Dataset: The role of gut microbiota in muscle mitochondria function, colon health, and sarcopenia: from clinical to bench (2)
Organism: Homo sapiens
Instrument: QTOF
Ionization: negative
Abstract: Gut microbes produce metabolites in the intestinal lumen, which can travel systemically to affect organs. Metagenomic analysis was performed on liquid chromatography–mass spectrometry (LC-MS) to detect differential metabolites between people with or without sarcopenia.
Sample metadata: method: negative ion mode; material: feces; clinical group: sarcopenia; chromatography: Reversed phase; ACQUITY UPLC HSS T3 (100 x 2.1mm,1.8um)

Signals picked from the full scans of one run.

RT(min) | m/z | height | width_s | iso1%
4.07 | 218.045 | 7.9e2 | 3 | -
4.07 | 132.045 | 7.3e2 | 4 | -
4.07 | 324.017 | 6.1e2 | 3 | -
4.07 | 365.113 | 5.0e2 | 2 | -
4.07 | 347.104 | 4.9e2 | 3 | -
4.07 | 234.041 | 4.8e2 | 3 | -
4.07 | 203.046 | 4.7e2 | 3 | -
4.07 | 375.098 | 4.5e2 | 3 | -
4.07 | 377.113 | 4.0e2 | 2 | -
4.07 | 364.908 | 3.4e2 | 3 | -
4.07 | 435.083 | 3.3e2 | 2 | -
4.08 | 116.050 | 1.5e3 | 3 | -
4.08 | 349.119 | 1.4e3 | 4 | 22
4.08 | 130.066 | 1.4e3 | 3 | -
4.08 | 236.056 | 1.4e3 | 3 | -
4.08 | 186.055 | 1.1e3 | 3 | -
4.08 | 190.051 | 1.1e3 | 4 | -
4.08 | 407.124 | 9.5e2 | 4 | -
4.08 | 409.140 | 7.5e2 | 2 | -
4.08 | 289.050 | 7.1e2 | 3 | -
4.08 | 142.066 | 7.1e2 | 3 | -
4.08 | 405.108 | 6.9e2 | 3 | -
4.08 | 328.041 | 6.4e2 | 3 | -
4.08 | 439.115 | 6.0e2 | 3 | -
4.08 | 262.025 | 5.3e2 | 5 | -
4.08 | 172.040 | 5.2e2 | 4 | -
4.08 | 380.902 | 4.6e2 | 3 | -
4.08 | 468.104 | 3.7e2 | 2 | -
4.08 | 453.094 | 3.7e2 | 3 | -
4.08 | 393.109 | 3.5e2 | 2 | -
4.08 | 268.953 | 3.2e2 | 3 | -
4.08 | 146.027 | 3.1e2 | 2 | -
4.09 | 127.871 | 1.1e3 | 4 | -
4.09 | 257.131 | 5.0e2 | 6 | -
4.09 | 567.313 | 1.8e3 | 3 | 25
4.09 | 239.129 | 1.7e3 | 3 | -
4.09 | 225.078 | 9.2e2 | 3 | -
4.09 | 394.105 | 3.2e2 | 3 | -
4.10 | 455.107 | 3.2e2 | 4 | -
4.11 | 103.920 | 4.0e2 | 14 | -
4.11 | 507.161 | 2.7e2 | 3 | -
4.12 | 259.049 | 6.5e2 | 2 | -
4.12 | 473.275 | 3.8e2 | 2 | -
4.12 | 245.139 | 2.9e2 | 2 | -
4.13 | 546.253 | 9.5e2 | 3 | -
4.13 | 519.235 | 7.8e2 | 3 | -
4.13 | 373.135 | 5.3e2 | 4 | -
4.13 | 183.064 | 4.6e2 | 2 | -
4.13 | 543.278 | 4.4e2 | 2 | -
4.13 | 124.077 | 4.1e2 | 4 | -
4.14 | 319.129 | 1.0e3 | 4 | -
4.14 | 398.156 | 6.7e2 | 5 | -
4.14 | 136.077 | 6.6e2 | 5 | -
4.14 | 187.098 | 3.5e2 | 6 | -
4.14 | 393.116 | 3.4e2 | 3 | -
4.14 | 371.137 | 1.3e3 | 5 | -
4.14 | 224.827 | 6.1e2 | 50 | -
4.14 | 187.861 | 5.4e2 | 5 | -
4.14 | 184.883 | 3.1e2 | 5 | -
4.15 | 170.884 | 4.2e2 | 7 | -
4.15 | 99.082 | 3.5e2 | 3 | -
4.15 | 119.037 | 3.2e2 | 10 | -
4.16 | 243.897 | 3.8e2 | 9 | -
4.16 | 203.887 | 3.4e2 | 7 | -
4.16 | 327.894 | 3.0e2 | 4 | -
4.16 | 245.895 | 3.0e2 | 3 | -
4.16 | 275.146 | 2.5e2 | 5 | -
4.17 | 195.029 | 1.1e3 | 4 | -
4.17 | 367.212 | 1.0e3 | 3 | -
4.17 | 289.165 | 7.4e2 | 3 | -
4.17 | 168.887 | 3.8e2 | 15 | -
4.18 | 255.232 | 3.4e2 | 12 | -
4.18 | 447.205 | 3.3e2 | 3 | -
4.18 | 145.863 | 3.0e2 | 5 | -
4.19 | 146.966 | 1.3e3 | 51 | -
4.19 | 122.894 | 4.5e2 | 20 | -
4.19 | 119.948 | 3.4e2 | 5 | -
4.19 | 325.898 | 3.1e2 | 7 | -
4.19 | 181.839 | 2.8e2 | 5 | -
4.19 | 287.149 | 1.1e3 | 3 | -
4.19 | 310.129 | 1.1e3 | 3 | -
4.19 | 209.949 | 1.1e3 | 7 | -
4.19 | 347.113 | 1.1e3 | 3 | -
4.19 | 192.958 | 6.7e2 | 16 | -
4.19 | 181.051 | 5.2e2 | 3 | -
4.19 | 166.866 | 4.5e2 | 35 | -
4.19 | 198.907 | 4.3e2 | 8 | -
4.19 | 317.115 | 3.7e2 | 3 | -
4.19 | 253.827 | 3.0e2 | 4 | -
4.20 | 483.259 | 1.7e3 | 4 | 25
4.20 | 617.149 | 1.5e3 | 4 | 36
4.20 | 615.134 | 1.2e3 | 4 | 36
4.20 | 359.207 | 7.5e2 | 6 | -
4.20 | 197.903 | 5.0e2 | 45 | -
4.20 | 189.957 | 4.4e2 | 36 | -
4.21 | 619.164 | 1.4e3 | 4 | 33
4.21 | 305.150 | 8.5e2 | 3 | -
4.21 | 231.123 | 7.8e2 | 3 | -
4.22 | 327.088 | 4.9e2 | 4 | -
4.22 | 213.113 | 4.2e2 | 36 | -
4.22 | 955.968 | 3.9e2 | 65 | -
4.22 | 173.118 | 3.4e2 | 4 | -
4.23 | 365.079 | 9.5e2 | 3 | -
4.23 | 363.181 | 6.3e2 | 2 | -
4.23 | 453.967 | 5.8e2 | 3 | -
4.23 | 390.082 | 4.6e2 | 2 | -
4.24 | 241.107 | 7.3e2 | 5 | -
4.24 | 482.261 | 5.9e2 | 2 | -
4.24 | 491.940 | 4.4e2 | 2 | -
4.24 | 489.942 | 4.0e2 | 2 | -
4.24 | 443.095 | 2.9e2 | 2 | -
4.24 | 605.223 | 1.2e3 | 4 | 31
4.24 | 599.267 | 7.1e2 | 2 | -
4.24 | 544.338 | 4.8e2 | 2 | -
4.24 | 993.534 | 4.0e2 | 2 | -
4.24 | 567.389 | 3.5e2 | 2 | -
4.24 | 199.097 | 2.8e2 | 6 | -
4.25 | 543.233 | 1.2e3 | 4 | 30
4.25 | 646.115 | 9.5e2 | 2 | -
4.25 | 648.112 | 8.1e2 | 3 | -
4.25 | 567.276 | 7.2e2 | 3 | -
4.25 | 628.181 | 6.4e2 | 3 | -
4.25 | 113.097 | 3.8e2 | 7 | -
4.25 | 265.144 | 3.8e2 | 3 | -
4.25 | 649.211 | 3.6e2 | 2 | -
4.26 | 455.250 | 6.5e2 | 3 | -
4.26 | 313.093 | 4.8e2 | 2 | -
4.26 | 538.186 | 4.2e2 | 2 | -
4.26 | 514.892 | 3.0e2 | 6 | -
4.28 | 310.129 | 1.4e3 | 3 | -
4.28 | 149.009 | 9.8e2 | 3 | -
4.28 | 59.015 | 6.8e2 | 30 | -
4.28 | 229.144 | 4.1e2 | 10 | -
4.28 | 136.077 | 3.9e2 | 3 | -
4.28 | 345.228 | 2.8e2 | 3 | -
4.29 | 277.009 | 9.9e2 | 3 | -
4.29 | 313.949 | 7.0e2 | 3 | -
4.29 | 481.242 | 5.4e2 | 2 | -
4.29 | 347.159 | 5.3e2 | 2 | -
4.29 | 166.041 | 5.2e2 | 2 | -
4.29 | 359.124 | 4.9e2 | 2 | -
4.29 | 385.167 | 9.5e2 | 4 | -
4.29 | 317.142 | 5.1e2 | 2 | -
4.29 | 983.989 | 3.2e2 | 17 | -
4.30 | 219.978 | 1.6e3 | 29 | -
4.30 | 300.087 | 7.0e2 | 3 | -
4.30 | 319.129 | 5.2e2 | 6 | -
4.31 | 103.920 | 3.3e2 | 8 | -
4.32 | 119.052 | 3.3e2 | 3 | -
4.32 | 180.831 | 2.9e2 | 5 | -
4.33 | 195.933 | 6.6e2 | 9 | -
4.33 | 246.075 | 5.0e2 | 7 | -
4.33 | 462.024 | 4.8e2 | 3 | -
4.33 | 119.947 | 3.1e2 | 5 | -
4.33 | 243.087 | 2.6e2 | 2 | -
4.34 | 215.009 | 6.4e2 | 3 | -
4.34 | 197.082 | 6.2e2 | 2 | -
4.34 | 120.076 | 5.9e2 | 3 | -
4.34 | 141.017 | 5.9e2 | 17 | -
4.34 | 220.098 | 4.8e2 | 3 | -
4.34 | 351.180 | 1.1e3 | 3 | -
4.34 | 164.066 | 1.0e3 | 3 | -
4.34 | 344.051 | 7.8e2 | 3 | -
4.34 | 173.118 | 3.5e2 | 4 | -
4.34 | 257.130 | 3.5e2 | 3 | -
4.35 | 194.928 | 8.8e2 | 18 | -
4.35 | 285.099 | 8.4e2 | 2 | -
4.35 | 195.066 | 4.2e2 | 2 | -
4.36 | 199.097 | 3.8e2 | 3 | -
4.36 | 505.231 | 2.8e2 | 2 | -
4.37 | 222.831 | 6.7e2 | 72 | -
4.37 | 158.847 | 5.0e2 | 19 | -
4.37 | 379.186 | 4.8e2 | 3 | -
4.37 | 256.821 | 3.9e2 | 17 | -
4.37 | 275.142 | 3.8e2 | 5 | -
4.37 | 253.827 | 2.8e2 | 6 | -
4.38 | 371.137 | 1.1e3 | 3 | -
4.38 | 117.020 | 5.1e2 | 280 | -
4.38 | 201.889 | 4.4e2 | 29 | -
4.38 | 233.139 | 3.5e2 | 11 | -
4.38 | 715.150 | 3.2e2 | 2 | -
4.39 | 223.841 | 7.6e2 | 38 | -
4.39 | 261.160 | 5.0e2 | 2 | -
4.39 | 323.076 | 4.8e2 | 4 | -
4.39 | 232.059 | 4.1e2 | 12 | -
4.39 | 211.946 | 3.9e2 | 2 | -
4.39 | 598.320 | 3.6e2 | 2 | -
4.39 | 373.135 | 3.6e2 | 2 | -
4.39 | 165.912 | 3.6e2 | 13 | -
4.39 | 398.156 | 3.6e2 | 2 | -
4.39 | 203.886 | 3.5e2 | 4 | -
4.39 | 124.077 | 3.1e2 | 2 | -
4.39 | 447.205 | 1.5e3 | 3 | 26
4.39 | 505.134 | 1.0e3 | 3 | -
4.39 | 361.022 | 9.2e2 | 4 | -
4.39 | 361.129 | 8.7e2 | 3 | -
4.39 | 299.031 | 8.6e2 | 4 | -
4.39 | 145.087 | 6.1e2 | 3 | -
4.39 | 187.861 | 4.5e2 | 16 | -
4.39 | 232.984 | 3.6e2 | 4 | -
